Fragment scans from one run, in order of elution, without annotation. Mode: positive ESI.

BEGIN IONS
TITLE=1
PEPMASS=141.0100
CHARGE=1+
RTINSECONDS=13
58.9539 25
72.9374 5
82.0140 14
84.9598 4
99.9800 6
100.0244 100
101.0252 7
113.9638 13
117.9906 69
118.0350 35
118.9914 5
131.9744 6
136.0012 56
137.0021 5
END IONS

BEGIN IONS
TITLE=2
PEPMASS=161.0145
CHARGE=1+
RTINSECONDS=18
69.0703 11
78.9241 10
84.9599 100
88.9527 15
101.9500 9
102.9704 23
118.9914 11
119.9878 71
120.8784 11
120.9809 9
128.0194 17
137.0035 8
137.9984 62
143.9969 10
END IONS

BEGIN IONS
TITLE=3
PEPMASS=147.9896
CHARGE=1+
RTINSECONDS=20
56.9653 6
74.9312 27
84.9599 59
88.9527 100
102.9704 14
106.9633 25
120.9810 6
124.9739 12
129.0204 4
130.0168 10
132.9644 12
141.9698 18
END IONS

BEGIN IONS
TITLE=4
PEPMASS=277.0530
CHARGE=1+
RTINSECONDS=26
56.9652 7
84.9599 35
102.9710 6
212.8707 13
213.0097 48
230.8814 100
231.0210 100
235.1695 21
236.0264 33
237.0106 8
248.8916 64
254.0375 26
255.0213 15
269.9026 8
END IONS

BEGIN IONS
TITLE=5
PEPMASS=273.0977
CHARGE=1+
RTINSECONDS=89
80.9850 4
84.9601 17
89.0038 4
145.1498 5
170.9628 4
204.9326 6
223.1146 8
231.8602 5
232.9278 19
250.9396 7
273.0976 100
END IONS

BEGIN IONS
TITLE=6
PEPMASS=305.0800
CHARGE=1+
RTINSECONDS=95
56.9653 19
113.9637 4
241.0421 45
259.0521 100
264.0576 16
282.0669 20
END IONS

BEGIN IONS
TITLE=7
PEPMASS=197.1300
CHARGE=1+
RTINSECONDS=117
74.9312 100
95.0858 4
109.1016 4
115.9574 35
126.9556 11
133.1011 5
133.9681 68
137.0959 30
144.9658 5
147.0810 4
151.9786 45
154.1222 9
179.0530 5
180.0597 11
END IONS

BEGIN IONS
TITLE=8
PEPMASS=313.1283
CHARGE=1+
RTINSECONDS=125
56.9653 10
213.1637 2
255.0573 14
263.1460 5
267.0574 6
272.0841 6
273.0677 39
278.0750 2
285.0679 16
291.0785 2
295.1161 2
296.0846 3
296.1652 2
313.1287 100
END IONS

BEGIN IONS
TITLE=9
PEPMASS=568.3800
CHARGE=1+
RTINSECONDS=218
88.0756 5
106.0864 12
244.2630 10
288.2893 100
289.2925 10
END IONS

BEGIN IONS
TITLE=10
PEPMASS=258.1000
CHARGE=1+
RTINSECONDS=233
211.0577 16
212.0609 5
225.0734 19
226.0766 7
240.0970 100
241.1002 45
242.0911 5
258.1019 45
END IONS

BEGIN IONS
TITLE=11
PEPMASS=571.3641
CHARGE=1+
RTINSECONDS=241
255.1777 6
262.0813 6
267.1778 7
269.1935 100
270.1971 13
272.2946 10
279.1791 11
281.1945 15
291.1772 21
293.1951 28
301.1624 6
302.1646 8
303.1778 96
304.1804 15
END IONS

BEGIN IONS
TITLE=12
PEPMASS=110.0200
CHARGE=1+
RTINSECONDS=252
77.9989 8
87.0041 100
88.0042 6
96.0093 12
END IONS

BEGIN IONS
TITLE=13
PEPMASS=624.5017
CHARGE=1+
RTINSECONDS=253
122.0812 5
283.2086 10
284.2945 13
293.1945 4
299.1453 5
330.3011 7
332.3160 100
333.3194 10
341.1942 4
END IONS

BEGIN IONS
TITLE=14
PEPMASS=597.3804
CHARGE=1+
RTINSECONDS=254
269.1931 8
272.2947 12
281.1934 21
283.2089 100
284.2120 13
293.1003 7
293.1930 34
303.1764 6
305.1925 42
315.0843 8
315.1778 51
316.1801 7
317.1933 17
329.1953 8
END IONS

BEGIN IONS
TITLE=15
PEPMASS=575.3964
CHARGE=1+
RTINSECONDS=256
269.1942 5
276.0968 17
281.1934 9
283.2090 100
284.2125 10
293.0997 23
293.1933 64
294.1965 7
295.2092 10
305.1932 4
307.2087 8
END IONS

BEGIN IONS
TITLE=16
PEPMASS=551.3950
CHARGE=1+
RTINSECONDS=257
268.1701 10
269.1938 100
270.1979 13
281.1925 12
283.1150 8
283.2092 100
284.2120 9
295.2103 12
307.2083 6
END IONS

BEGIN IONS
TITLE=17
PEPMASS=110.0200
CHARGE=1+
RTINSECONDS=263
77.9990 8
87.0042 100
88.0043 6
96.0094 10
END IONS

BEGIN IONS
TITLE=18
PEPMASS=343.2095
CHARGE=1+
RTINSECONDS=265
81.0702 5
95.0857 5
105.0334 5
105.0701 5
109.1014 5
119.0858 5
157.1015 6
163.0756 6
169.1013 4
171.1173 5
183.1172 4
197.1331 5
293.2262 4
343.2108 100
END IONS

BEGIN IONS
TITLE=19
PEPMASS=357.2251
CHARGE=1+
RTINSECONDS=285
81.0701 5
95.0856 7
105.0701 5
109.1014 5
119.0856 5
157.1015 4
169.1016 5
171.1169 4
183.1170 6
197.1329 5
211.1483 4
307.2422 5
311.2409 5
357.2259 100
END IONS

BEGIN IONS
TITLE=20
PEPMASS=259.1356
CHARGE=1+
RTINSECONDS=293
230.0965 1
231.1043 4
232.1121 1
244.1121 15
245.1197 9
259.1356 100
END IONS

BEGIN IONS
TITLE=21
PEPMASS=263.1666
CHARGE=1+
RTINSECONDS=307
208.1127 10
222.1277 4
234.1276 19
248.1434 89
249.1476 8
263.1666 100
END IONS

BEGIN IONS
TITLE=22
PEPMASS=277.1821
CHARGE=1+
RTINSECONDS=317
194.0967 4
208.1119 6
222.1283 7
234.1275 6
236.1434 4
247.1335 4
248.1434 28
262.1588 100
263.1626 10
277.1823 86
END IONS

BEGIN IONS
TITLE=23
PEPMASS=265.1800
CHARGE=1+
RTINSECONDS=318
80.9479 8
196.1127 5
208.1119 12
209.1193 5
210.1276 10
222.1279 49
223.1349 13
224.1434 6
236.1435 90
237.1482 11
248.0655 4
250.1590 51
265.1827 100
END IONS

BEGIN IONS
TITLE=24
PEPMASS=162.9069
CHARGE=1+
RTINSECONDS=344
105.0334 5
121.0163 84
121.0755 5
122.0718 27
122.0837 5
123.0786 6
135.0913 4
139.0269 100
140.0820 11
END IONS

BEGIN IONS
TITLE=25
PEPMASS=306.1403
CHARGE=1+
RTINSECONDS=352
80.9481 13
90.9772 1
110.0757 1
125.0538 1
138.9070 1
288.1770 1
290.1134 1
306.1397 100
END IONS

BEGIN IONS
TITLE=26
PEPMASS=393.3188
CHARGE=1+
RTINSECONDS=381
67.0880 5
69.0704 5
78.0431 5
81.0700 10
83.0864 5
89.0597 6
95.0851 7
103.0834 5
109.1014 8
123.1168 7
135.1149 5
149.0234 4
195.1222 6
393.3185 100
END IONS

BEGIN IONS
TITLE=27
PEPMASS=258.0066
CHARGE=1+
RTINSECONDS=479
80.9480 100
87.9771 78
90.9767 45
104.0085 55
147.0142 5
190.0206 14
END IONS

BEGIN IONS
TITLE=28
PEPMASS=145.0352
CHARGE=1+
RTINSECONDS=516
84.9599 100
97.0078 5
100.1121 6
102.9703 25
120.9809 11
121.9663 19
122.0194 57
END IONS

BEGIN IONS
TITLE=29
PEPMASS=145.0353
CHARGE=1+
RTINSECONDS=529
84.9599 100
99.0441 7
102.9703 24
120.9809 10
121.9663 7
122.0193 44
END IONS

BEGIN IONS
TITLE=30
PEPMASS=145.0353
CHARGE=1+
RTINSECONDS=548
84.9598 100
97.0076 5
99.0441 8
102.9703 26
120.9808 11
121.9662 5
122.0193 59
END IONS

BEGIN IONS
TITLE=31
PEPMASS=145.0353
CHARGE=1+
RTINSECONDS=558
84.9598 100
97.0077 4
99.0441 8
102.9703 24
120.9809 11
121.9663 5
122.0193 61
END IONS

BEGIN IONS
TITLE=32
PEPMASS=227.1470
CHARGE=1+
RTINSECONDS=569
55.9350 7
84.9604 5
95.0856 9
105.9351 6
123.9458 5
128.9506 27
135.9453 5
146.9616 6
163.9399 49
181.9509 26
186.9566 17
221.9051 7
227.1466 100
END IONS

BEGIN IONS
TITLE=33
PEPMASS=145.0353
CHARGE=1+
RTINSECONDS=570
84.9598 100
97.0077 5
99.0442 8
102.9703 24
120.9809 12
122.0193 55
END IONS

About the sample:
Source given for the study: environmental samples
Acquired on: Q Exactive
Study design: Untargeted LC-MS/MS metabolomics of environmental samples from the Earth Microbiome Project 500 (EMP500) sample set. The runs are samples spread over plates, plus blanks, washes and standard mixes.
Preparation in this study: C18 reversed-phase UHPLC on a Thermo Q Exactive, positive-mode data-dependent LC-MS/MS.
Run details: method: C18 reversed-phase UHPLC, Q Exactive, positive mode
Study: EMP 500 Metabolomics
